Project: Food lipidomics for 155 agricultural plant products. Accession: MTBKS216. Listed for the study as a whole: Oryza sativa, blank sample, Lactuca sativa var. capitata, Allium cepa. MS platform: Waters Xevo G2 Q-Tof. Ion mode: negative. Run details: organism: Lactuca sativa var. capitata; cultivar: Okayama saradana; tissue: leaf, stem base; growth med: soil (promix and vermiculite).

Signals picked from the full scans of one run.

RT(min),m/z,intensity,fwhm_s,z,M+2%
5.41,827.590,6.1e2,3,-,-
5.41,858.620,5.6e2,6,-,-
5.41,927.489,4.5e2,3,-,-
5.41,1017.545,4.3e2,3,-,-
5.41,1001.546,4.1e2,2,-,-
5.41,710.600,3.6e2,3,-,-
5.41,951.490,3.4e2,5,-,-
5.41,739.620,3.2e2,3,-,-
5.41,844.591,2.4e2,3,-,-
5.42,804.566,3.9e2,6,-,-
5.42,772.595,3.3e2,2,-,-
5.42,724.619,3.0e2,2,-,-
5.42,637.585,5.7e2,3,-,-
5.42,755.610,5.2e2,2,-,-
5.42,752.620,3.1e2,2,-,-
5.43,974.722,5.9e2,4,-,-
5.43,720.626,4.7e2,3,-,-
5.43,693.444,4.3e2,8,-,-
5.43,794.583,3.2e2,4,-,-
5.44,869.605,6.9e2,11,-,-
5.44,801.587,6.3e2,4,-,-
5.44,698.578,6.1e2,3,-,-
5.44,975.713,4.5e2,3,-,-
5.44,822.587,4.5e2,6,1,-
5.44,728.596,4.0e2,4,-,-
5.44,813.620,3.2e2,5,-,-
5.44,809.610,3.1e2,2,-,-
5.44,829.606,2.3e2,5,-,-
5.45,671.462,6.6e2,11,-,-
5.45,669.443,1.9e2,2,-,-
5.45,134.893,1.9e2,4,-,-
5.45,764.570,6.7e2,5,-,-
5.45,697.475,4.4e2,3,-,-
5.45,137.012,3.3e2,2,-,-
5.45,871.618,2.1e2,4,-,-
5.45,843.605,6.7e2,3,-,-
5.45,952.511,3.6e2,7,-,-
5.45,623.475,3.5e2,5,-,-
5.45,885.641,3.0e2,5,-,-
5.45,751.627,2.9e2,5,-,-
5.45,832.599,2.3e2,3,-,-
5.46,783.583,4.4e2,5,-,-
5.46,195.810,3.4e2,7,-,-
5.46,696.465,2.6e2,4,-,-
5.46,123.054,2.2e2,2,-,-
5.46,809.585,1.8e2,2,-,-
5.47,810.599,3.3e2,4,-,-
5.47,738.629,1.7e2,4,-,-
5.48,720.452,5.1e2,4,-,-
5.48,1014.533,2.7e2,3,-,-
5.48,694.449,2.5e2,6,-,-
5.48,106.042,1.5e2,10,-,-
5.49,892.668,3.8e2,3,-,-
5.49,137.009,1.6e2,3,-,-
5.50,1000.551,6.2e2,7,-,-
5.50,182.838,4.9e2,6,-,-
5.52,1453.014,6.0e2,5,1,-
5.52,996.552,5.8e2,9,-,-
5.52,1021.560,2.3e2,6,-,-
5.54,1004.560,6.3e2,6,-,-
5.54,489.427,6.0e2,6,-,-
5.54,1011.560,4.2e2,8,1,-
5.54,320.715,3.0e2,18,-,-
5.54,1032.555,2.9e2,6,-,-
5.54,931.504,2.8e2,8,-,-
5.54,962.543,2.3e2,4,-,-
5.54,1079.409,2.2e2,4,-,-
5.55,1006.532,5.0e2,9,-,-
5.55,1081.404,4.8e2,5,-,-
5.55,870.616,2.2e2,5,-,-
5.55,963.535,2.2e2,8,-,-
5.55,968.547,1.6e2,6,-,-
5.57,1009.563,3.2e2,9,-,-
5.57,1003.545,3.0e2,9,-,-
5.57,322.724,2.2e2,5,-,-
5.57,958.532,2.2e2,6,-,-
5.57,1424.976,2.0e2,4,-,-
5.57,983.534,1.7e2,7,-,-
5.57,1005.711,1.6e2,6,-,-
5.58,531.442,6.6e2,5,1,-
5.58,990.568,5.6e2,4,-,-
5.58,930.494,4.8e2,6,-,-
5.58,197.808,4.3e2,6,-,-
5.58,980.546,4.2e2,4,-,-
5.58,1000.734,1.6e2,4,-,-
5.60,195.814,3.4e2,3,-,-
5.60,142.881,2.8e2,3,-,-
5.60,587.507,2.6e2,4,-,-
5.60,869.593,1.6e2,5,-,-
5.61,1531.123,3.0e2,6,-,-
5.62,696.474,5.5e2,6,-,-
5.63,714.617,5.9e2,3,-,-
5.63,158.977,4.5e2,11,-,-
5.64,803.583,1.7e2,9,-,-
5.66,697.622,6.8e2,6,-,-
5.66,870.612,6.6e2,6,-,-
5.66,860.471,5.4e2,9,-,-
5.69,821.603,3.5e2,6,-,-
5.69,723.634,2.6e2,7,-,-
5.69,106.043,1.7e2,8,-,-
